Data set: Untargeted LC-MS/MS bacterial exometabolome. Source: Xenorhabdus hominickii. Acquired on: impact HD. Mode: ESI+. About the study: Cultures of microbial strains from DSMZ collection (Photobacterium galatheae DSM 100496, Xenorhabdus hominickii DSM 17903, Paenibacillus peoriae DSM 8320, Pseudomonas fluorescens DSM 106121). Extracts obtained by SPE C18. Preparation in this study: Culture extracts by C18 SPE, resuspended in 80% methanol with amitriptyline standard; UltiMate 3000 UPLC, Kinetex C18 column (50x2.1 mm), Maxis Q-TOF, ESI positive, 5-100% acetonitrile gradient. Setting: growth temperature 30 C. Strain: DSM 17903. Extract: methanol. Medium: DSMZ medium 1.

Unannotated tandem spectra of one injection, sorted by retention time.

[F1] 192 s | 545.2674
DOMINANT [over 30%]: m/z 318.1181 / 317.1294 / 337.2092 / 70.0134 / 300.1024 / 86.0490 / 365.2084 / 212.0766 / 183.1190 / 116.0282 / 120.0400 / 155.0479 / 110.0272 / 229.1313

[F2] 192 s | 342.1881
DOMINANT [over 30%]: m/z 141.0651 / 211.0823 / 169.0645
INTERMEDIATE [10 to 30%]: m/z 113.0663 / 86.0480 / 84.0325 / 112.9919 / 140.1076 / 110.0289 / 129.0659 / 70.0129 / 116.0303 / 163.0447 / 132.0644

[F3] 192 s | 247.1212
DOMINANT [over 30%]: m/z 120.0395 / 174.0963 / 112.9928
INTERMEDIATE [10 to 30%]: m/z 103.0103 / 154.0388 / 121.0444
MINOR [up to 10%]: m/z 110.0273 / 117.0305 / 91.0067 / 86.0484 / 152.0212 / 172.0781 / 72.0278 / 105.0242

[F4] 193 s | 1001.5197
DOMINANT [over 30%]: m/z 1001.5188 / 594.3229
INTERMEDIATE [10 to 30%]: m/z 365.2056 / 337.2097 / 772.4089 / 595.3253
MINOR [up to 10%]: m/z 230.0899 / 741.3947 / 773.4117 / 744.4069 / 233.1038 / 261.1026 / 366.2062 / 229.1314

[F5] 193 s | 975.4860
DOMINANT [over 30%]: m/z 975.4881 / 650.2789 / 860.4244 / 509.1946 / 326.1934
INTERMEDIATE [10 to 30%]: m/z 600.3494 / 622.2821 / 651.2825 / 229.1305 / 275.1295 / 861.4193 / 211.1185 / 601.3492 / 374.1671

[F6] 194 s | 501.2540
DOMINANT [over 30%]: m/z 230.0893 / 213.0596
INTERMEDIATE [10 to 30%]: m/z 337.2102 / 155.0467 / 70.0122 / 120.0398 / 86.0475 / 170.0282 / 261.1037 / 129.0627 / 399.1916 / 136.0382 / 197.1013 / 116.0298

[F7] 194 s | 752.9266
DOMINANT [over 30%]: m/z 215.1139 / 653.3631 / 229.1305 / 86.0480
INTERMEDIATE [10 to 30%]: m/z 453.2376 / 244.1072 / 340.1456 / 70.0122 / 197.0984 / 120.0390 / 216.1172 / 155.0464 / 226.0958 / 230.0880

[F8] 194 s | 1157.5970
DOMINANT [over 30%]: m/z 1157.5955 / 718.3433 / 440.2438 / 229.1296
INTERMEDIATE [10 to 30%]: m/z 719.3458 / 690.3524 / 605.2601 / 212.0758
MINOR [up to 10%]: m/z 534.2171 / 441.2462 / 929.4430 / 244.1043 / 691.3484 / 587.2448

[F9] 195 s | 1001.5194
DOMINANT [over 30%]: m/z 1001.5200 / 594.3235
INTERMEDIATE [10 to 30%]: m/z 365.2058 / 595.3267 / 230.0898 / 772.4078 / 337.2091
MINOR [up to 10%]: m/z 744.4127 / 741.3984 / 773.4105 / 261.1028 / 229.1291 / 244.1066 / 341.1700

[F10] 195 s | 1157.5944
DOMINANT [over 30%]: m/z 1157.5966 / 718.3434 / 440.2429 / 229.1309
INTERMEDIATE [10 to 30%]: m/z 719.3503 / 212.0773 / 441.2436 / 690.3498 / 929.4438 / 605.2532
MINOR [up to 10%]: m/z 930.4573 / 534.2127 / 720.3538 / 341.1641

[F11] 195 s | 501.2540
DOMINANT [over 30%]: m/z 230.0896 / 120.0399 / 213.0597 / 70.0131 / 86.0479 / 116.0290
INTERMEDIATE [10 to 30%]: m/z 155.0470 / 170.0285 / 183.1185 / 337.2085 / 110.0279 / 245.1035 / 213.0968 / 136.0378

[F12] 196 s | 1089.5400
DOMINANT [over 30%]: m/z 1089.5408
INTERMEDIATE [10 to 30%]: m/z 229.1298 / 440.2454 / 1086.5560 / 772.4089 / 682.3448 / 365.2061 / 1087.5621 / 244.1091 / 212.0789 / 647.3046
MINOR [up to 10%]: m/z 341.1672 / 326.1945 / 86.0491

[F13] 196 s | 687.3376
DOMINANT [over 30%]: m/z 213.0972 / 229.1300
INTERMEDIATE [10 to 30%]: m/z 183.1196 / 440.2415 / 214.1002 / 534.2172 / 70.0124 / 211.1183 / 86.0479 / 230.1343 / 244.1081 / 633.8635
MINOR [up to 10%]: m/z 634.3608 / 217.0564

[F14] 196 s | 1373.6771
DOMINANT [over 30%]: m/z 934.4227 / 1373.6698 / 440.2442 / 935.4230 / 229.1307
INTERMEDIATE [10 to 30%]: m/z 821.3356 / 916.4124 / 212.0765 / 936.4337 / 441.2427 / 534.2168 / 906.4250 / 917.4126 / 822.3441

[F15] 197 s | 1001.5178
DOMINANT [over 30%]: m/z 1001.5170
INTERMEDIATE [10 to 30%]: m/z 594.3236 / 229.1295 / 337.2095 / 230.0905 / 365.2049 / 772.4020 / 244.1056
MINOR [up to 10%]: m/z 595.3237 / 341.1698 / 428.2082 / 213.0960 / 360.1787 / 183.1203

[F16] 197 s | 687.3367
DOMINANT [over 30%]: m/z 213.0977
INTERMEDIATE [10 to 30%]: m/z 229.1312 / 633.8631 / 312.1759 / 197.1000 / 214.1007 / 211.1178 / 634.3593
MINOR [up to 10%]: m/z 70.0130 / 183.1198 / 116.0289 / 86.0481 / 263.1195 / 169.1006

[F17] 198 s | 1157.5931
DOMINANT [over 30%]: m/z 1157.5945 / 718.3456 / 229.1299 / 440.2440
INTERMEDIATE [10 to 30%]: m/z 244.1072 / 719.3470 / 360.1812 / 230.0921 / 441.2451 / 605.2645 / 690.3477 / 213.0988 / 212.0745 / 341.1697

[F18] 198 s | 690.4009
DOMINANT [over 30%]: m/z 213.0975
INTERMEDIATE [10 to 30%]: m/z 633.8576 / 634.3603 / 211.1188 / 229.1310 / 214.1015
MINOR [up to 10%]: m/z 183.1198 / 197.1017 / 690.4002 / 70.0125 / 634.8647 / 312.1733 / 116.0292 / 86.0485

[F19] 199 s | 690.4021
DOMINANT [over 30%]: m/z 213.0976
INTERMEDIATE [10 to 30%]: m/z 633.8580 / 634.3609 / 214.1017 / 211.1179 / 183.1196
MINOR [up to 10%]: m/z 229.1311 / 116.0294 / 70.0131 / 690.4048 / 312.1780 / 634.8591 / 86.0488 / 197.0996

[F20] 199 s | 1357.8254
DOMINANT [over 30%]: m/z 1145.7047 / 1357.8246 / 1146.7073
INTERMEDIATE [10 to 30%]: m/z 751.4387 / 1147.7150 / 1046.6423 / 229.1307 / 213.0973 / 1047.6466 / 752.4471 / 1148.7150
MINOR [up to 10%]: m/z 638.3511 / 1048.6396 / 409.2367

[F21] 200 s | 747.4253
DOMINANT [over 30%]: m/z 213.0970
INTERMEDIATE [10 to 30%]: m/z 633.8602 / 634.3600 / 200.1116
MINOR [up to 10%]: m/z 214.1007 / 634.8610 / 229.1310 / 228.1102 / 70.0131 / 116.0291 / 86.0495 / 312.1756 / 527.7998 / 215.1101

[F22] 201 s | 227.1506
DOMINANT [over 30%]: m/z 182.0544 / 214.0295 / 86.0486 / 154.1250 / 225.1151
INTERMEDIATE [10 to 30%]: m/z 183.0639 / 114.0487 / 182.1269
MINOR [up to 10%]: m/z 154.0299 / 213.0225 / 181.0479 / 184.0669 / 215.0298 / 71.9928

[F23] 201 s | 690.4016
DOMINANT [over 30%]: m/z 213.0974
INTERMEDIATE [10 to 30%]: m/z 633.8604 / 634.3608 / 244.1075 / 214.0997 / 211.1176 / 183.1196
MINOR [up to 10%]: m/z 70.0130 / 690.4012 / 116.0294 / 229.1308 / 634.8626 / 86.0480 / 169.1015

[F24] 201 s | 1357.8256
DOMINANT [over 30%]: m/z 1145.7058 / 1357.8259 / 1146.7067 / 751.4375
INTERMEDIATE [10 to 30%]: m/z 229.1317 / 1147.7020 / 1046.6337 / 360.1790 / 213.0965 / 1047.6433 / 607.3795
MINOR [up to 10%]: m/z 752.4498 / 361.1823 / 947.5715

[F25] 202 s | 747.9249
DOMINANT [over 30%]: m/z 213.0978
INTERMEDIATE [10 to 30%]: m/z 633.8596 / 200.1125 / 634.3594 / 214.1009 / 86.0482 / 229.1292
MINOR [up to 10%]: m/z 244.1063 / 634.8568 / 70.0130 / 211.1187 / 116.0285 / 312.1787 / 120.0410

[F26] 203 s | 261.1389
DOMINANT [over 30%]: m/z 120.0404
INTERMEDIATE [10 to 30%]: m/z 98.9304 / 188.1136 / 116.9446 / 134.9588 / 121.0437 / 103.0104 / 105.0263 / 112.9925
MINOR [up to 10%]: m/z 114.0497 / 86.0475 / 152.9716 / 132.0423 / 114.0007

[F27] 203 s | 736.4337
DOMINANT [over 30%]: m/z 213.0977
INTERMEDIATE [10 to 30%]: m/z 214.1004 / 337.2108
MINOR [up to 10%]: m/z 116.0294 / 365.2040 / 638.3528 / 70.0129 / 200.1113 / 312.1763 / 326.1930 / 86.0480 / 308.1824 / 480.2731 / 169.1018

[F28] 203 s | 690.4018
DOMINANT [over 30%]: m/z 213.0972
INTERMEDIATE [10 to 30%]: m/z 633.8591 / 576.3046 / 211.1193 / 183.1199 / 548.3055 / 214.0990 / 298.1227 / 634.3632 / 116.0287 / 229.1297 / 244.1069 / 463.2122 / 70.0120

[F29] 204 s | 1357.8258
DOMINANT [over 30%]: m/z 1145.7045 / 1357.8231 / 360.1792 / 1146.7047 / 229.1312 / 751.4392 / 204.0595
INTERMEDIATE [10 to 30%]: m/z 361.1841 / 213.0972 / 1147.7223 / 1046.6318 / 230.0889 / 366.1274 / 1047.6429

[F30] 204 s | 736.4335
DOMINANT [over 30%]: m/z 213.0974
INTERMEDIATE [10 to 30%]: m/z 214.0998 / 337.2090 / 229.1301
MINOR [up to 10%]: m/z 365.2048 / 116.0287 / 200.1099 / 183.1182 / 326.1942 / 86.0490 / 70.0118 / 639.3582 / 734.3469 / 312.1717

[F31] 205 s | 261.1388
DOMINANT [over 30%]: m/z 120.0397 / 98.9303
INTERMEDIATE [10 to 30%]: m/z 116.9455 / 188.1150 / 134.9581 / 121.0431 / 103.0104 / 114.0004
MINOR [up to 10%]: m/z 112.9914 / 105.0260 / 152.9715 / 132.0431 / 114.0491 / 86.0480

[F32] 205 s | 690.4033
DOMINANT [over 30%]: m/z 213.0980
INTERMEDIATE [10 to 30%]: m/z 86.0484 / 229.1302 / 183.1196 / 576.2988 / 633.8545 / 244.1033 / 577.3066 / 201.0955 / 211.1170 / 120.0398 / 183.0830 / 229.0948 / 316.1361

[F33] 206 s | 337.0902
DOMINANT [over 30%]: m/z 130.0267 / 131.0309
INTERMEDIATE [10 to 30%]: m/z 110.0279 / 337.0887 / 120.0411 / 203.0564 / 91.0073
MINOR [up to 10%]: m/z 292.9701 / 132.0405 / 174.0211 / 175.0519 / 156.0416 / 84.0323 / 70.0115

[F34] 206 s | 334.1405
DOMINANT [over 30%]: m/z 130.0264 / 149.0244
INTERMEDIATE [10 to 30%]: m/z 104.9905 / 131.0294
MINOR [up to 10%]: m/z 132.0423 / 170.0271 / 84.0326 / 120.0394 / 159.0556 / 157.0726 / 110.0276 / 150.0267

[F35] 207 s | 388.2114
DOMINANT [over 30%]: m/z 188.1138 / 132.0423 / 275.1188
INTERMEDIATE [10 to 30%]: m/z 245.1421 / 105.0263 / 189.1176 / 273.1410 / 116.0286 / 276.1217
MINOR [up to 10%]: m/z 120.0405 / 184.0480 / 130.0262 / 70.0126 / 86.0489

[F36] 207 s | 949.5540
DOMINANT [over 30%]: m/z 213.0963
INTERMEDIATE [10 to 30%]: m/z 229.1310 / 214.0986 / 947.4652 / 653.3691 / 230.0896 / 244.1086 / 312.1777 / 326.1910 / 129.0624 / 70.0122 / 215.1125
MINOR [up to 10%]: m/z 360.1819 / 136.0363

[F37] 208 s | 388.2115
DOMINANT [over 30%]: m/z 188.1145 / 132.0423 / 275.1191 / 245.1422
INTERMEDIATE [10 to 30%]: m/z 116.0294 / 189.1197 / 110.0279 / 133.0462 / 276.1223
MINOR [up to 10%]: m/z 273.1396 / 84.0319 / 184.0455 / 146.0618 / 246.1486

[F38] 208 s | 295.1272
DOMINANT [over 30%]: m/z 120.0401
INTERMEDIATE [10 to 30%]: m/z 222.1027 / 130.0270 / 112.9922
MINOR [up to 10%]: m/z 131.0321 / 103.0105 / 121.0422 / 223.1052 / 144.0084 / 91.0063 / 205.0744 / 84.9923 / 267.1318 / 204.0602

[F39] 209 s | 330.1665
DOMINANT [over 30%]: m/z 149.0244
INTERMEDIATE [10 to 30%]: m/z 104.9901 / 199.0812 / 130.0248 / 217.0717 / 110.0268
MINOR [up to 10%]: m/z 158.0487 / 86.0493 / 150.0288 / 200.0838 / 95.0383 / 144.0447 / 171.0534 / 83.9967

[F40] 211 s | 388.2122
DOMINANT [over 30%]: m/z 188.1127 / 132.0431 / 275.1204
INTERMEDIATE [10 to 30%]: m/z 245.1416 / 116.0287
MINOR [up to 10%]: m/z 105.0274 / 120.0403 / 144.0100 / 110.0281 / 148.9876 / 189.1179 / 276.1264 / 146.0566 / 273.1408

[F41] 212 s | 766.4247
DOMINANT [over 30%]: m/z 360.1796
INTERMEDIATE [10 to 30%]: m/z 263.1198 / 361.1827
MINOR [up to 10%]: m/z 453.2047 / 197.0991 / 229.1306 / 264.1203 / 296.1829 / 396.6782 / 308.1804 / 340.1492 / 230.0904 / 395.2577 / 638.3573

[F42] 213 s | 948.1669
DOMINANT [over 30%]: m/z 344.1695 / 360.1808 / 274.0727 / 583.3240 / 204.0589 / 326.1930 / 244.1067 / 229.1301 / 292.0826
INTERMEDIATE [10 to 30%]: m/z 926.5095 / 345.1714 / 227.0780 / 495.1789 / 927.5205

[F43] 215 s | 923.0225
DOMINANT [over 30%]: m/z 360.1797
INTERMEDIATE [10 to 30%]: m/z 361.1833 / 263.1194
MINOR [up to 10%]: m/z 213.0977 / 923.0151 / 229.1300 / 264.1210 / 197.0983 / 326.1903 / 120.0396 / 460.2576 / 454.2311 / 459.2527 / 298.1587

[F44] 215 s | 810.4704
DOMINANT [over 30%]: m/z 360.1795
INTERMEDIATE [10 to 30%]: m/z 263.1188 / 361.1831
MINOR [up to 10%]: m/z 638.3522 / 459.2535 / 264.1219 / 200.1117 / 228.1105 / 362.1865 / 197.1000

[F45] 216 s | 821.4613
DOMINANT [over 30%]: m/z 360.1797 / 707.3953 / 707.8957
INTERMEDIATE [10 to 30%]: m/z 263.1184 / 361.1826 / 200.1123 / 708.3980
MINOR [up to 10%]: m/z 228.1089 / 708.8988 / 362.1848 / 527.7992 / 638.3561 / 409.2336 / 459.2555

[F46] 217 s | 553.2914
DOMINANT [over 30%]: m/z 200.1119 / 155.0832
INTERMEDIATE [10 to 30%]: m/z 551.2474 / 201.0960 / 86.0484 / 141.0646 / 70.0125 / 183.0820 / 533.2341 / 477.2455 / 229.1293 / 438.1612
MINOR [up to 10%]: m/z 183.1206 / 87.0073

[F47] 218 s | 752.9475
DOMINANT [over 30%]: m/z 360.1797 / 263.1188
INTERMEDIATE [10 to 30%]: m/z 361.1830
MINOR [up to 10%]: m/z 751.4383 / 264.1230 / 638.3488 / 459.2543 / 213.0978 / 362.1846 / 86.0491 / 197.1012 / 229.1286 / 70.0136 / 183.1174

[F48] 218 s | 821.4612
DOMINANT [over 30%]: m/z 360.1793 / 707.3967
INTERMEDIATE [10 to 30%]: m/z 361.1834 / 707.8953 / 263.1194 / 708.4012 / 200.1115
MINOR [up to 10%]: m/z 459.2556 / 228.1106 / 708.8968 / 308.1817 / 325.1771 / 264.1234 / 382.1636

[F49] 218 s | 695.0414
DOMINANT [over 30%]: m/z 360.1780 / 173.0975 / 263.1194 / 226.0948
INTERMEDIATE [10 to 30%]: m/z 340.1466 / 628.3336 / 70.0134 / 86.0497 / 273.0144 / 693.3648 / 183.1169 / 453.2373 / 116.0289 / 628.6616

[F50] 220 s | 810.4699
DOMINANT [over 30%]: m/z 360.1795
INTERMEDIATE [10 to 30%]: m/z 361.1824 / 263.1185
MINOR [up to 10%]: m/z 459.2543 / 638.3563 / 362.1866 / 200.1111 / 264.1209 / 409.2365 / 197.0997 / 537.2994 / 229.1292 / 228.1095

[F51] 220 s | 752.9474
DOMINANT [over 30%]: m/z 360.1793
INTERMEDIATE [10 to 30%]: m/z 263.1179 / 361.1817
MINOR [up to 10%]: m/z 264.1216 / 183.1198 / 751.4364 / 638.3549 / 229.1317 / 211.1160 / 195.0827 / 70.0129 / 459.2565 / 362.1883

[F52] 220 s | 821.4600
DOMINANT [over 30%]: m/z 360.1797 / 361.1815
INTERMEDIATE [10 to 30%]: m/z 263.1190 / 707.3948 / 707.8963 / 708.4074
MINOR [up to 10%]: m/z 200.1105 / 228.1102 / 229.1315 / 459.2584 / 638.3535 / 244.1093 / 173.0612 / 155.0462

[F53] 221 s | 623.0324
DOMINANT [over 30%]: m/z 623.0318 / 540.0029 / 558.0135
INTERMEDIATE [10 to 30%]: m/z 477.9832 / 475.9868 / 393.9604 / 455.9795 / 415.9623 / 413.9669
MINOR [up to 10%]: m/z 541.0059 / 331.9402 / 351.9457 / 457.9784 / 289.9227

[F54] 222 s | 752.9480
DOMINANT [over 30%]: m/z 360.1794
INTERMEDIATE [10 to 30%]: m/z 361.1833 / 263.1176
MINOR [up to 10%]: m/z 264.1237 / 362.1868 / 86.0485 / 751.4327 / 459.2519 / 229.1304 / 197.1001 / 173.0619 / 410.2349 / 70.0131 / 638.3411

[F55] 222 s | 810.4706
DOMINANT [over 30%]: m/z 360.1796
INTERMEDIATE [10 to 30%]: m/z 361.1829 / 263.1198
MINOR [up to 10%]: m/z 264.1227 / 638.3560 / 459.2539 / 229.1329 / 200.1168 / 197.1014 / 362.1849 / 245.0880 / 785.9253 / 116.0288 / 244.1059

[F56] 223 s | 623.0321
DOMINANT [over 30%]: m/z 623.0315 / 540.0028 / 477.9839 / 558.0139
INTERMEDIATE [10 to 30%]: m/z 475.9881 / 393.9594 / 455.9803 / 415.9626 / 413.9684 / 541.0062
MINOR [up to 10%]: m/z 331.9389 / 351.9460 / 457.9774 / 289.9243

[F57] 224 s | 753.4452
DOMINANT [over 30%]: m/z 360.1787 / 263.1183
INTERMEDIATE [10 to 30%]: m/z 361.1838
MINOR [up to 10%]: m/z 211.1177 / 86.0481 / 638.3462 / 751.4373 / 136.0378 / 362.1838 / 155.0460 / 195.0845 / 264.1274 / 751.3701 / 72.0298

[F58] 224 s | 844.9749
DOMINANT [over 30%]: m/z 360.1788
INTERMEDIATE [10 to 30%]: m/z 229.1316 / 263.1190 / 361.1841
MINOR [up to 10%]: m/z 244.1079 / 638.3563 / 230.1364 / 120.0395 / 344.1650 / 308.1815 / 70.0157 / 229.0746 / 127.0462 / 604.3107

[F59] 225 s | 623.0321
DOMINANT [over 30%]: m/z 623.0326 / 540.0039
INTERMEDIATE [10 to 30%]: m/z 477.9828 / 558.0125 / 475.9878 / 455.9793 / 393.9600 / 413.9672 / 415.9630 / 541.0068
MINOR [up to 10%]: m/z 331.9409 / 351.9482 / 457.9780 / 289.9251

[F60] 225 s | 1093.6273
DOMINANT [over 30%]: m/z 344.1673
INTERMEDIATE [10 to 30%]: m/z 926.5062 / 360.1796 / 583.3165 / 345.1718 / 927.5079 / 227.0776
MINOR [up to 10%]: m/z 472.2403 / 1032.6188 / 229.1313 / 1025.5857 / 1033.6183 / 584.3091 / 342.1642

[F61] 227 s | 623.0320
DOMINANT [over 30%]: m/z 623.0323 / 540.0027 / 477.9822 / 558.0142
INTERMEDIATE [10 to 30%]: m/z 393.9592 / 475.9876 / 455.9794 / 413.9674 / 415.9652 / 541.0075
MINOR [up to 10%]: m/z 331.9398 / 351.9483 / 289.9249 / 457.9758

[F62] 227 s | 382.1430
DOMINANT [over 30%]: m/z 182.0195 / 250.0909 / 194.0213
INTERMEDIATE [10 to 30%]: m/z 136.0387 / 251.0921
MINOR [up to 10%]: m/z 318.1436 / 183.0226 / 292.9694 / 70.0106 / 167.0434 / 382.1427 / 252.0872 / 86.0480 / 155.0629

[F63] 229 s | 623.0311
DOMINANT [over 30%]: m/z 623.0325 / 540.0024 / 477.9836 / 558.0139
INTERMEDIATE [10 to 30%]: m/z 475.9879 / 393.9598 / 455.9809 / 413.9658 / 415.9630 / 541.0044
MINOR [up to 10%]: m/z 331.9384 / 351.9487 / 289.9253 / 457.9773

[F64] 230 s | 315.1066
DOMINANT [over 30%]: m/z 149.0242
INTERMEDIATE [10 to 30%]: m/z 104.9893 / 98.9307
MINOR [up to 10%]: m/z 292.9685 / 129.0633 / 194.9730 / 116.9426 / 150.0288 / 134.9573 / 152.9731 / 105.9911 / 271.1113 / 212.9880 / 101.9025

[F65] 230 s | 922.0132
DOMINANT [over 30%]: m/z 922.0181
INTERMEDIATE [10 to 30%]: m/z 360.1825 / 229.1288
MINOR [up to 10%]: m/z 155.0468 / 337.0971 / 129.0645 / 136.0378 / 230.0879 / 244.1066 / 357.1735 / 548.1660 / 187.0728 / 320.1521 / 183.1168

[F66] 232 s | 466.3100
DOMINANT [over 30%]: m/z 412.2766 / 337.2363 / 227.1191
INTERMEDIATE [10 to 30%]: m/z 158.0477 / 338.2411 / 413.2794 / 209.1065 / 199.1205 / 213.1372 / 319.2249 / 211.1230 / 225.1418 / 241.1712 / 185.1031

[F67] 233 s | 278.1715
DOMINANT [over 30%]: m/z 233.1083 / 191.0565 / 218.0830 / 117.0286 / 105.0260 / 205.0744 / 278.1708 / 91.0074 / 155.0515 / 179.0541 / 178.0475
INTERMEDIATE [10 to 30%]: m/z 204.0656 / 192.0624 / 203.0587

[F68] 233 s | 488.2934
DOMINANT [over 30%]: m/z 488.2954
INTERMEDIATE [10 to 30%]: m/z 170.0297
MINOR [up to 10%]: m/z 413.2648 / 110.0297 / 127.0462 / 184.0453 / 86.0505 / 84.0315 / 414.2586 / 470.2766 / 169.0527 / 136.0347 / 189.0578 / 104.9476

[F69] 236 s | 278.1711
DOMINANT [over 30%]: m/z 191.0565 / 233.1090 / 117.0285 / 218.0834 / 105.0264 / 205.0733 / 91.0072 / 179.0539 / 155.0515 / 278.1719 / 204.0656
INTERMEDIATE [10 to 30%]: m/z 178.0469 / 203.0589 / 192.0625

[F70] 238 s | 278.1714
DOMINANT [over 30%]: m/z 191.0568 / 233.1081 / 117.0290 / 105.0263 / 205.0739 / 218.0833 / 91.0074 / 278.1711 / 155.0514 / 179.0539 / 129.0314
INTERMEDIATE [10 to 30%]: m/z 204.0664 / 178.0472 / 203.0580

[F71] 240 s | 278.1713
DOMINANT [over 30%]: m/z 191.0560 / 233.1090 / 218.0834 / 205.0733 / 105.0263 / 117.0290 / 155.0511 / 278.1719 / 91.0077 / 179.0546 / 203.0568 / 204.0659
INTERMEDIATE [10 to 30%]: m/z 129.0309 / 178.0478

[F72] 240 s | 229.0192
DOMINANT [over 30%]: m/z 144.0084
INTERMEDIATE [10 to 30%]: m/z 145.0122 / 85.9574
MINOR [up to 10%]: m/z 116.0079 / 129.9567 / 111.9440

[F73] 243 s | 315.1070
DOMINANT [over 30%]: m/z 149.0237 / 104.9905
INTERMEDIATE [10 to 30%]: m/z 150.0263 / 134.9593 / 98.9311 / 194.9698
MINOR [up to 10%]: m/z 116.9437 / 292.9696 / 196.9828 / 215.0009 / 110.0222 / 195.9771 / 215.9586 / 84.0328

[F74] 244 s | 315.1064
DOMINANT [over 30%]: m/z 149.0253
INTERMEDIATE [10 to 30%]: m/z 98.9302 / 104.9894 / 116.9447 / 176.9606 / 194.9702 / 212.9851
MINOR [up to 10%]: m/z 150.0277 / 152.9713 / 134.9590 / 195.1068 / 274.9526 / 123.0438 / 313.1095

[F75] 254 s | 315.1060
DOMINANT [over 30%]: m/z 149.0236 / 104.9907
INTERMEDIATE [10 to 30%]: m/z 98.9298 / 194.9715 / 212.9841 / 176.9565
MINOR [up to 10%]: m/z 150.0267 / 116.9466 / 292.9613 / 152.9713 / 134.9574 / 174.0178

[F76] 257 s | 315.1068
DOMINANT [over 30%]: m/z 149.0250 / 98.9300
INTERMEDIATE [10 to 30%]: m/z 194.9725 / 104.9894
MINOR [up to 10%]: m/z 150.0248 / 212.9808 / 101.9072

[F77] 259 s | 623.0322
DOMINANT [over 30%]: m/z 623.0319 / 540.0023 / 477.9836
INTERMEDIATE [10 to 30%]: m/z 558.0146 / 475.9861 / 455.9804 / 393.9606 / 413.9663
MINOR [up to 10%]: m/z 415.9637 / 541.0031 / 331.9385 / 351.9489 / 289.9242 / 457.9762

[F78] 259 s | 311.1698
DOMINANT [over 30%]: m/z 209.0910
INTERMEDIATE [10 to 30%]: m/z 153.0199 / 237.0880 / 191.0774 / 210.0949 / 111.0022
MINOR [up to 10%]: m/z 181.0915 / 181.0188 / 108.9845 / 125.0217 / 135.0089 / 163.0786 / 211.0949 / 219.0771

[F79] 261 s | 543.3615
DOMINANT [over 30%]: m/z 410.2810 / 525.3497
INTERMEDIATE [10 to 30%]: m/z 411.2839 / 134.0430 / 392.2694 / 493.3223 / 526.3536
MINOR [up to 10%]: m/z 277.1974 / 494.3252 / 393.2727 / 378.2530 / 412.2888 / 74.0090 / 350.2556

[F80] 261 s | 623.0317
DOMINANT [over 30%]: m/z 623.0317 / 540.0035
INTERMEDIATE [10 to 30%]: m/z 477.9824 / 558.0143 / 475.9861 / 565.3419 / 455.9792 / 393.9594
MINOR [up to 10%]: m/z 415.9647 / 413.9674 / 541.0048 / 331.9378 / 351.9461 / 566.3488

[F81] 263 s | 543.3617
DOMINANT [over 30%]: m/z 410.2810 / 525.3507
INTERMEDIATE [10 to 30%]: m/z 134.0432 / 411.2852 / 392.2701 / 493.3225 / 526.3536
MINOR [up to 10%]: m/z 277.1969 / 494.3239 / 393.2730 / 116.0292 / 378.2522 / 412.2884 / 507.3375

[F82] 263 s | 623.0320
DOMINANT [over 30%]: m/z 623.0326 / 540.0025 / 558.0139 / 477.9821
INTERMEDIATE [10 to 30%]: m/z 475.9877 / 393.9609 / 455.9798 / 415.9639
MINOR [up to 10%]: m/z 413.9679 / 541.0052 / 331.9386 / 351.9470 / 565.3392 / 289.9249

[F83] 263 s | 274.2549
DOMINANT [over 30%]: m/z 274.2558
INTERMEDIATE [10 to 30%]: m/z 256.2397 / 98.9295 / 106.0451
MINOR [up to 10%]: m/z 134.0430 / 88.0284 / 93.0214 / 102.0467 / 191.0584 / 152.9721 / 104.9899 / 111.0387 / 70.0139 / 116.9438

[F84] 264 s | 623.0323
DOMINANT [over 30%]: m/z 623.0313 / 540.0019 / 477.9827 / 558.0139
INTERMEDIATE [10 to 30%]: m/z 393.9601 / 455.9802 / 475.9866 / 415.9625 / 413.9666
MINOR [up to 10%]: m/z 541.0049 / 331.9387 / 351.9467 / 289.9255 / 353.9414

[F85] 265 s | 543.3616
DOMINANT [over 30%]: m/z 410.2809 / 525.3496
INTERMEDIATE [10 to 30%]: m/z 411.2852 / 134.0433 / 392.2696 / 493.3228 / 526.3522
MINOR [up to 10%]: m/z 277.1972 / 494.3265 / 393.2722 / 378.2525 / 116.0282 / 412.2899 / 278.2015

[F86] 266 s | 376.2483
DOMINANT [over 30%]: m/z 376.2484 / 292.1843
INTERMEDIATE [10 to 30%]: m/z 302.1702 / 209.1019 / 293.1697
MINOR [up to 10%]: m/z 275.1560 / 218.1039 / 208.1172 / 303.1713 / 125.0321 / 210.1019 / 358.2361 / 126.0145 / 294.1725

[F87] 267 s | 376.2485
DOMINANT [over 30%]: m/z 376.2484 / 292.1836
INTERMEDIATE [10 to 30%]: m/z 302.1693 / 209.1014 / 293.1727
MINOR [up to 10%]: m/z 275.1559 / 303.1719 / 208.1199 / 218.1034 / 219.0884 / 294.1758 / 358.2385 / 276.1589 / 126.0163

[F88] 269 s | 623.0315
DOMINANT [over 30%]: m/z 623.0317 / 540.0030 / 477.9830
INTERMEDIATE [10 to 30%]: m/z 558.0132 / 455.9808 / 393.9603 / 475.9860 / 415.9624
MINOR [up to 10%]: m/z 413.9669 / 541.0050 / 331.9400 / 351.9500 / 289.9245 / 353.9434

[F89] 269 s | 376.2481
DOMINANT [over 30%]: m/z 376.2485 / 292.1832
INTERMEDIATE [10 to 30%]: m/z 302.1696 / 293.1711 / 209.1012 / 275.1547
MINOR [up to 10%]: m/z 303.1754 / 218.1038 / 358.2355 / 208.1177 / 294.1722 / 125.0287 / 210.0912 / 149.0238

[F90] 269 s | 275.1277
DOMINANT [over 30%]: m/z 275.1275 / 217.0963 / 259.1107 / 194.9713 / 116.9448 / 98.9305 / 106.0407
INTERMEDIATE [10 to 30%]: m/z 273.1474 / 212.9852 / 134.9573 / 176.9587 / 250.9543 / 256.2433 / 257.1170

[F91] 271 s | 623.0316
DOMINANT [over 30%]: m/z 623.0328 / 540.0025
INTERMEDIATE [10 to 30%]: m/z 558.0134 / 477.9826 / 455.9793 / 393.9597 / 475.9872
MINOR [up to 10%]: m/z 413.9681 / 331.9393 / 415.9629 / 541.0063 / 351.9488 / 289.9244 / 457.9747
